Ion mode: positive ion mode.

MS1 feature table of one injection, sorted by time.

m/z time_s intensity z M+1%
284.914 869 3.0e1 - -
113.016 869 2.7e1 - -
508.497 869 9.1e0 - -
101.072 870 2.5e1 - -
115.969 870 2.4e1 - -
536.520 870 5.1e0 - -
927.278 870 4.1e0 - -
536.228 870 3.0e0 - -
659.657 870 5.1e0 - -
100.015 871 2.3e1 - -
101.076 871 1.9e1 - -
110.024 871 1.6e1 - -
101.014 871 1.0e1 - -
658.521 871 5.1e0 - -
466.273 872 1.7e1 - -
144.985 872 1.5e1 - -
182.965 873 3.7e1 - -
113.969 873 1.6e1 - -
285.913 873 7.2e0 - -
223.996 874 3.0e1 - -
178.995 874 8.1e0 - -
112.264 874 5.1e0 - -
539.199 874 2.5e1 - -
492.459 874 1.1e1 - -
215.900 874 6.1e0 - -
524.528 874 6.1e0 - -
247.877 875 8.8e0 - -
354.934 875 7.1e0 - -
658.500 875 5.1e0 - -
186.980 875 2.7e1 - -
244.882 875 1.3e1 - -
256.914 876 1.1e1 - -
572.510 876 5.1e0 - -
156.988 876 1.4e1 - -
646.625 876 6.4e0 - -
662.688 876 5.1e0 - -
271.098 877 1.2e1 - -
137.969 877 1.0e1 - -
224.986 877 8.1e0 - -
241.891 877 2.5e1 - -
